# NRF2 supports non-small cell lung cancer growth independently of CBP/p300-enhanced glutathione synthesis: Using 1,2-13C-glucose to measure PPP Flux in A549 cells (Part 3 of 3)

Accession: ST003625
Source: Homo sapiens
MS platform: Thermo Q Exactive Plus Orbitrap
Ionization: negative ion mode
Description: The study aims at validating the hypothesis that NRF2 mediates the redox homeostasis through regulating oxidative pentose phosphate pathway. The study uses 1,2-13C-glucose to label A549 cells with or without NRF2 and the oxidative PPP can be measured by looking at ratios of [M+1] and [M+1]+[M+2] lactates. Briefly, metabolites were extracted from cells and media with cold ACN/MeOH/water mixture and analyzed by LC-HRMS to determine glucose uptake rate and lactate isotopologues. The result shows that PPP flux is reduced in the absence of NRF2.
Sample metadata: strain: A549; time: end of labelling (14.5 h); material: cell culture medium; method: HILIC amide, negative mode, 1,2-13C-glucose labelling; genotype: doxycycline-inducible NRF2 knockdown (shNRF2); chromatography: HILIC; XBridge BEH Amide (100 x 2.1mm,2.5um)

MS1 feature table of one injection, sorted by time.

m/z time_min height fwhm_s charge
141.022 5.08 7.5e4 10 -
123.901 5.08 7.8e5 4 -
518.418 5.08 8.4e4 12 -
388.561 5.08 1.4e5 2 2
154.938 5.08 7.5e4 8 -
314.930 5.09 2.8e5 68 -
117.927 5.10 8.3e5 3 -
60.019 5.10 2.2e5 1 -
392.908 5.11 8.8e4 12 -
60.019 5.12 2.0e5 1 -
511.425 5.12 1.9e5 9 -
76.969 5.13 1.0e5 44 -
137.026 5.13 7.4e4 4 -
116.933 5.13 4.5e5 1 -
169.877 5.13 2.0e5 3 -
249.100 5.13 8.5e4 11 -
155.063 5.13 7.7e4 4 -
216.992 5.13 7.6e4 23 -
315.928 5.14 1.6e5 61 -
303.013 5.14 1.2e5 34 -
117.927 5.15 8.6e5 3 -
123.901 5.15 8.2e5 3 -
217.011 5.15 1.6e5 4 -
60.001 5.15 1.3e5 2 -
288.909 5.15 1.2e5 47 -
169.086 5.16 9.6e4 2 -
125.899 5.16 2.7e5 5 -
95.951 5.17 3.9e5 39 -
117.927 5.18 8.9e5 3 -
383.568 5.18 1.5e5 4 -
217.011 5.18 1.2e5 2 -
388.562 5.19 1.3e5 1 -
362.733 5.19 8.6e4 5 -
130.930 5.19 8.1e4 33 -
217.106 5.19 7.8e4 9 -
371.393 5.19 7.6e4 2 -
313.931 5.20 1.2e6 72 -
112.954 5.20 3.6e5 74 -
155.007 5.20 8.2e4 3 -
248.990 5.20 7.1e4 10 -
116.933 5.20 4.7e5 7 -
511.090 5.20 2.3e5 4 -
339.904 5.20 1.7e5 81 -
209.934 5.20 1.2e5 58 -
141.070 5.20 7.5e4 9 -
125.899 5.21 3.4e5 2 -
94.979 5.23 1.1e6 60 -
65.013 5.23 1.8e6 4 1
123.901 5.23 8.5e5 8 -
136.990 5.24 3.8e5 57 -
117.927 5.24 8.5e5 2 -
391.908 5.24 1.9e5 62 -
298.060 5.24 9.6e4 1 -
95.980 5.24 7.5e4 5 -
224.877 5.25 9.2e4 27 -
155.007 5.25 8.9e4 9 -
297.153 5.25 8.1e4 23 -
155.063 5.25 7.8e4 7 -
117.927 5.26 8.5e5 4 -
125.899 5.26 2.9e5 4 -
250.981 5.26 2.1e5 54 -
382.820 5.26 7.6e4 2 -
237.950 5.26 1.9e5 68 -
169.876 5.26 1.8e5 4 -
165.021 5.27 7.9e4 7 -
388.812 5.28 1.4e5 5 -
154.938 5.28 8.7e4 6 -
248.846 5.28 7.7e4 4 -
217.011 5.29 1.2e5 6 -
137.026 5.29 7.8e4 5 -
125.899 5.30 2.8e5 2 -
278.000 5.31 1.0e6 75 -
210.931 5.31 4.5e5 64 -
310.902 5.31 2.1e5 57 -
120.021 5.31 1.6e5 2 -
295.920 5.31 1.2e5 57 -
325.967 5.31 1.1e5 29 -
217.106 5.31 7.0e4 7 -
169.876 5.31 1.8e5 4 -
117.927 5.32 8.0e5 1 -
311.169 5.33 1.5e5 71 -
117.927 5.34 8.4e5 4 -
116.933 5.34 4.5e5 2 -
120.021 5.34 1.7e5 2 -
155.063 5.34 9.3e4 7 -
249.100 5.34 7.5e4 8 -
95.951 5.35 3.9e5 35 -
125.899 5.35 2.7e5 5 -
154.940 5.36 7.2e4 3 -
137.026 5.36 8.4e4 5 -
60.019 5.37 2.1e5 3 -
279.000 5.37 1.2e5 17 -
297.171 5.37 8.3e4 7 -
220.970 5.37 1.5e5 53 -
155.007 5.37 8.6e4 6 -
125.899 5.38 2.7e5 2 -
161.913 5.38 8.6e4 3 -
387.026 5.38 7.0e4 6 -
120.021 5.39 1.6e5 3 -
155.007 5.39 7.5e4 2 -
307.957 5.40 7.8e4 58 -
61.971 5.41 2.8e5 3 -
123.901 5.43 7.6e5 7 -
355.978 5.43 2.3e5 67 -
155.063 5.43 7.1e4 3 -
125.899 5.44 2.5e5 2 -
120.021 5.45 1.7e5 3 -
155.007 5.45 8.6e4 4 -
248.847 5.45 7.4e4 9 -
169.876 5.46 1.4e5 2 -
125.899 5.47 2.6e5 4 -
155.064 5.47 7.2e4 2 -
120.020 5.47 1.4e5 2 -
154.993 5.49 1.2e5 64 -
120.021 5.50 1.5e5 2 -
217.011 5.50 1.1e5 2 -
116.933 5.50 4.6e5 8 -
155.007 5.51 7.1e4 2 -
125.899 5.52 2.8e5 4 -
94.979 5.52 8.7e5 2 -
155.063 5.52 7.8e4 4 -
118.926 5.53 2.2e5 22 -
169.876 5.53 1.6e5 3 -
217.011 5.53 9.9e4 3 -
328.070 5.54 1.4e5 24 -
123.901 5.55 8.3e5 7 -
388.562 5.55 9.2e4 6 -
155.007 5.56 7.0e4 2 -
197.154 5.56 7.7e4 5 -
169.876 5.57 1.7e5 4 -
136.990 5.57 3.8e5 18 -
137.939 5.57 1.9e5 54 -
137.026 5.58 8.1e4 12 -
125.899 5.58 2.7e5 2 -
154.938 5.58 8.3e4 5 -
354.086 5.59 1.0e5 31 -
288.040 5.59 7.6e4 3 -
117.927 5.61 7.0e5 3 -
120.021 5.61 1.1e5 2 -
120.021 5.63 8.9e4 5 -
117.927 5.63 7.2e5 14 -
125.899 5.65 2.8e5 7 -
217.011 5.65 1.1e5 1 -
155.007 5.66 7.9e4 6 -
65.013 5.66 1.2e6 9 -
169.876 5.66 1.8e5 11 -
155.063 5.66 8.3e4 11 -
123.901 5.68 7.7e5 3 -
217.011 5.68 1.1e5 5 -
155.007 5.68 8.5e4 6 -
282.545 5.71 7.3e4 5 -
116.933 5.71 4.0e5 1 -
94.979 5.73 1.0e6 17 -
65.013 5.75 1.1e6 4 -
217.011 5.75 1.2e5 7 -
456.995 5.75 1.0e5 99 -
155.007 5.75 7.9e4 3 -
154.938 5.77 8.0e4 6 -
355.081 5.78 7.0e4 27 -
125.899 5.80 3.0e5 6 -
123.901 5.80 8.2e5 2 -
327.086 5.81 1.4e5 61 -
155.063 5.81 7.3e4 3 -
65.013 5.82 9.1e5 4 -
60.001 5.82 1.5e5 3 -
425.123 5.83 2.6e5 62 -
217.011 5.83 1.2e5 3 -
399.126 5.83 7.1e4 14 -
125.899 5.83 3.2e5 2 -
169.876 5.83 1.5e5 2 -
155.063 5.86 8.3e4 4 -
155.007 5.86 9.5e4 8 -
125.899 5.87 3.2e5 3 -
217.011 5.88 1.3e5 4 -
137.026 5.88 8.3e4 8 -
169.876 5.89 1.6e5 9 -
96.968 5.89 1.7e6 3 -
154.938 5.89 8.0e4 6 -
369.097 5.90 1.3e5 62 -
469.161 5.90 1.1e5 22 -
327.003 5.90 7.8e4 11 -
496.160 5.90 9.2e4 11 -
224.989 5.90 2.8e5 12 -
248.987 5.91 7.9e4 17 -
186.076 5.92 1.2e5 13 -
96.968 5.92 1.6e6 2 -
125.899 5.93 3.2e5 4 -
173.103 5.93 1.7e5 21 -
123.901 5.93 9.0e5 9 -
116.933 5.93 4.0e5 5 -
127.896 5.93 1.6e5 96 -
115.039 5.94 4.5e5 3 -
60.019 5.94 2.2e5 5 -
94.979 5.95 9.8e5 2 -
155.007 5.95 7.5e4 7 -
96.968 5.96 1.7e6 2 -
125.899 5.96 2.8e5 6 -
155.063 5.96 7.7e4 4 -
217.011 5.96 1.0e5 3 -
155.007 5.98 8.8e4 5 -
